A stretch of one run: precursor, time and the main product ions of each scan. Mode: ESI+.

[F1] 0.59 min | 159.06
88.9683 : 5
89.9399 : 2
90.9477 : 7
90.9766 : 100
99.0439 : 3
105.9346 : 2
107.9503 : 6
117.0544 : 5
125.9609 : 6
128.9506 : 24
135.9453 : 12
146.9611 : 14
153.9558 : 9

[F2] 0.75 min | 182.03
80.9451 : 6
98.9556 : 3
112.9659 : 4
116.9660 : 17
130.9819 : 13
131.9531 : 2
144.9973 : 7
156.9973 : 7
159.0130 : 100
159.9845 : 2
175.0080 : 3

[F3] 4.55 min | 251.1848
99.0802 : 6
115.0754 : 5
117.0908 : 100
175.1325 : 13
251.1843 : 13

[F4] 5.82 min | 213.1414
88.0756 : 1
95.0157 : 1
113.0163 : 2
129.0476 : 23
131.0269 : 6
145.0425 : 32
147.0217 : 2
179.0996 : 6
195.0941 : 1
195.1308 : 21
197.1101 : 10
213.1414 : 100

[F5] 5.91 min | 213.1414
77.0053 : 1
88.0756 : 1
95.0155 : 1
113.0164 : 2
129.0476 : 24
131.0269 : 6
145.0426 : 32
147.0218 : 3
179.0996 : 7
195.0942 : 1
195.1308 : 21
197.1102 : 10
213.1414 : 100

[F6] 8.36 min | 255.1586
83.0855 : 3
95.0854 : 6
107.0852 : 2
109.1010 : 17
111.0803 : 3
123.1166 : 2
125.0958 : 4
135.0802 : 4
137.0960 : 6
139.0751 : 14
149.1323 : 12
151.1114 : 2
151.1478 : 11
153.0910 : 2
167.1430 : 8
175.1478 : 2
177.1273 : 2
191.1428 : 4
193.1586 : 3
195.1376 : 100
255.1583 : 9

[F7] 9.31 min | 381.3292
80.9478 : 1
95.0158 : 1
113.0165 : 1
129.0476 : 14
131.0269 : 2
145.0425 : 17
147.0217 : 1
347.2882 : 2
363.3190 : 6
365.2986 : 4
381.3291 : 100

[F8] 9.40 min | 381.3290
113.0163 : 1
129.0477 : 14
131.0269 : 3
145.0426 : 18
345.2733 : 1
347.2871 : 4
363.3183 : 7
365.2979 : 4
381.3290 : 100

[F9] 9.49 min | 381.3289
113.0163 : 1
129.0476 : 15
131.0268 : 3
145.0425 : 20
147.0218 : 1
347.2863 : 3
363.3187 : 7
365.2976 : 4
381.3290 : 100

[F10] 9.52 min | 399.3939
83.0855 : 4
100.1119 : 66
117.1384 : 17
364.3568 : 9
381.3833 : 100
399.3938 : 48

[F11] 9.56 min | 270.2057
81.0699 : 14
83.0855 : 100
97.1011 : 12
104.0705 : 7
139.1478 : 45
167.1428 : 3
270.2049 : 6

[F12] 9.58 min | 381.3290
95.0158 : 1
113.0164 : 1
129.0476 : 15
131.0270 : 3
145.0426 : 17
147.0219 : 1
345.2718 : 1
347.2874 : 3
363.3185 : 8
365.2979 : 4
381.3292 : 100

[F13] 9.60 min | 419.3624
79.0543 : 2
81.0698 : 6
83.0856 : 3
91.0541 : 6
95.0853 : 5
97.1011 : 2
105.0697 : 100
109.1010 : 4
117.0696 : 41
119.0853 : 2
120.0805 : 4
122.0961 : 6
129.0697 : 3
131.0853 : 48
143.0853 : 8
145.1009 : 19
155.0850 : 3
157.1011 : 4
159.1165 : 5
169.1006 : 2
171.1165 : 4
173.1322 : 5
187.1477 : 5
195.1165 : 3
201.1634 : 5
215.1791 : 3
337.2876 : 2
355.2990 : 13
367.2994 : 4
384.3254 : 72
401.3519 : 16
419.3633 : 4

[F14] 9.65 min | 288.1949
88.0755 : 1
95.0856 : 2
106.0654 : 4
106.0860 : 1
109.1010 : 1
113.0955 : 2
146.0964 : 1
148.1118 : 26
167.1425 : 1
186.0912 : 1
188.1070 : 1
200.1434 : 1
214.1582 : 1
216.1018 : 1
216.1378 : 14
227.1295 : 1
228.1379 : 5
235.8167 : 1
241.1462 : 1
242.1537 : 3
242.1899 : 6
270.1844 : 11
288.1951 : 100

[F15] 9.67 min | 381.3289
95.0157 : 1
113.0164 : 1
129.0476 : 18
131.0270 : 2
145.0426 : 19
147.0215 : 1
171.0624 : 5
173.0785 : 1
347.2868 : 3
363.3187 : 7
365.2983 : 4
381.3290 : 100

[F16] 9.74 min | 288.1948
94.0649 : 4
106.0649 : 10
125.0959 : 33
144.0803 : 2
146.0962 : 31
162.1274 : 22
164.1067 : 9
171.1039 : 4
172.1117 : 10
200.1429 : 100
218.1537 : 54
232.1692 : 22
288.1949 : 25

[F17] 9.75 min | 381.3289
113.0162 : 2
129.0476 : 16
131.0268 : 3
145.0425 : 19
347.2868 : 3
363.3187 : 7
365.2973 : 4
381.3289 : 100

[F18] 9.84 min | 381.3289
77.0051 : 1
113.0161 : 2
129.0476 : 16
131.0270 : 3
145.0425 : 18
147.0213 : 1
347.2864 : 2
363.3187 : 7
365.2980 : 4
381.3290 : 100

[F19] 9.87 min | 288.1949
93.0696 : 2
95.0854 : 2
104.0492 : 4
107.0851 : 3
109.1009 : 4
111.0802 : 2
121.1011 : 2
122.0599 : 5
123.1168 : 2
125.0959 : 9
146.0961 : 2
149.1323 : 5
167.1428 : 100
172.1115 : 3
185.1534 : 9
200.1431 : 15
214.1585 : 5
218.1538 : 8
242.1900 : 22
260.2003 : 23

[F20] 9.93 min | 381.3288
77.0054 : 1
95.0157 : 1
113.0163 : 1
129.0476 : 16
131.0269 : 3
145.0425 : 18
147.0217 : 1
345.2707 : 1
347.2865 : 3
363.3185 : 7
365.2978 : 4
381.3291 : 100

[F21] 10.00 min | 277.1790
119.0489 : 3
147.0439 : 74
165.0545 : 100
203.1063 : 20
221.1171 : 46
259.1689 : 5
277.1791 : 5

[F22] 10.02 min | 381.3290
113.0161 : 1
129.0476 : 16
131.0269 : 3
145.0425 : 19
147.0216 : 1
345.2720 : 1
347.2870 : 3
363.3185 : 8
365.2973 : 4
381.3290 : 100

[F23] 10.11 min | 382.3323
113.0165 : 1
129.0476 : 10
130.0482 : 3
131.0268 : 2
145.0426 : 12
146.0437 : 3
147.0221 : 1
348.2894 : 3
364.3216 : 7
366.2994 : 3
382.3317 : 100

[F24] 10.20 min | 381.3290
95.0158 : 1
113.0165 : 1
129.0477 : 16
131.0269 : 3
145.0426 : 19
147.0218 : 1
345.2713 : 1
347.2875 : 3
363.3186 : 8
365.2979 : 4
381.3292 : 100

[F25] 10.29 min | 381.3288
95.0157 : 1
113.0162 : 2
129.0475 : 15
131.0268 : 3
145.0424 : 18
147.0215 : 1
345.2705 : 1
347.2868 : 3
363.3183 : 7
365.2976 : 4
381.3289 : 100

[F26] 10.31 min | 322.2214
81.0699 : 17
83.0854 : 20
85.0647 : 4
99.0802 : 17
113.0960 : 7
123.1166 : 32
125.1320 : 6
155.1427 : 71
173.1536 : 8
185.1532 : 100
215.1642 : 6

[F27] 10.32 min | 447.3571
90.9765 : 7
99.8762 : 5
105.0695 : 34
107.9669 : 5
148.0754 : 100
149.0233 : 6
165.1019 : 81
166.0863 : 7
185.8733 : 4
297.1660 : 17
298.0533 : 4
384.3258 : 8
429.3453 : 24

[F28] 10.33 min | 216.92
80.9479 : 100
90.9765 : 27

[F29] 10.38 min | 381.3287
95.0156 : 1
113.0163 : 1
129.0476 : 15
131.0269 : 3
145.0425 : 17
147.0218 : 1
345.2724 : 1
347.2872 : 2
363.3184 : 7
365.2978 : 4
381.3291 : 100

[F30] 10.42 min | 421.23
80.9479 : 13
90.9765 : 17
106.9351 : 1
120.9657 : 1
137.1620 : 1
141.0883 : 1
146.9815 : 26
148.9815 : 1
158.9638 : 9
203.0435 : 5
216.9223 : 11
221.0546 : 9
226.9511 : 6
237.9446 : 1
321.1430 : 27
421.2318 : 100

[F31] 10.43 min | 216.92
80.9479 : 100
90.9765 : 25

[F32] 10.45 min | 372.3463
81.0699 : 53
83.0855 : 84
85.1013 : 14
89.0594 : 10
90.9765 : 27
93.0696 : 11
95.0853 : 66
97.1011 : 100
107.0853 : 14
109.1010 : 36
111.1167 : 49
119.0854 : 13
121.1009 : 23
123.1166 : 20
125.1324 : 19
133.0857 : 10
133.1011 : 11
135.1165 : 19
137.1324 : 12
141.1273 : 11
147.1168 : 15
149.1321 : 16
151.1116 : 8
155.1427 : 9
161.1316 : 14
165.1275 : 10
175.1474 : 17
179.1427 : 10
193.1580 : 8
301.2877 : 27
309.3141 : 12
319.2990 : 49
336.3254 : 16
337.3090 : 14
354.3363 : 28
355.3210 : 25

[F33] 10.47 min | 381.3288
95.0158 : 1
113.0163 : 1
129.0476 : 16
131.0269 : 3
145.0425 : 18
147.0217 : 1
345.2725 : 1
347.2870 : 3
363.3186 : 7
365.2978 : 4
381.3291 : 100

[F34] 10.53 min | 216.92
80.9479 : 100
90.9765 : 26

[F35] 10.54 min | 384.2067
80.9478 : 46
90.9765 : 10
131.0443 : 17
147.0399 : 19
187.0034 : 9
223.2129 : 10
283.1456 : 13
337.8940 : 11
366.3238 : 17
384.2072 : 100

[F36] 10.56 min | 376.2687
80.9480 : 2
81.0699 : 43
83.0854 : 17
90.9766 : 2
95.0854 : 80
97.1012 : 24
109.1010 : 100
123.1166 : 59
137.1322 : 12
179.1790 : 69
239.1994 : 13
299.2195 : 9

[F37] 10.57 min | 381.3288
95.0156 : 1
113.0162 : 2
129.0476 : 16
131.0269 : 3
145.0425 : 19
147.0217 : 1
321.2025 : 1
345.2706 : 1
347.2873 : 3
363.3184 : 8
365.2975 : 4
381.3290 : 100

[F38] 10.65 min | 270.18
172.1121 : 4
186.1277 : 3
212.1430 : 8
214.1587 : 100

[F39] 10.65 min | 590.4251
85.1010 : 22
87.0439 : 14
89.0596 : 100
121.0647 : 27
131.0698 : 4
133.0857 : 70
145.8943 : 4
147.0801 : 7
149.0961 : 4
165.0910 : 19
177.1117 : 22
177.1257 : 4
209.1175 : 6
247.2051 : 29
291.2312 : 42
335.2561 : 4
349.3115 : 4
447.2590 : 8
573.3981 : 21
590.4234 : 5

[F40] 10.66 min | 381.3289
77.0054 : 1
95.0157 : 1
113.0163 : 2
129.0476 : 16
131.0269 : 3
145.0426 : 17
147.0217 : 1
345.2719 : 1
347.2871 : 3
363.3186 : 7
365.2978 : 3
381.3292 : 100
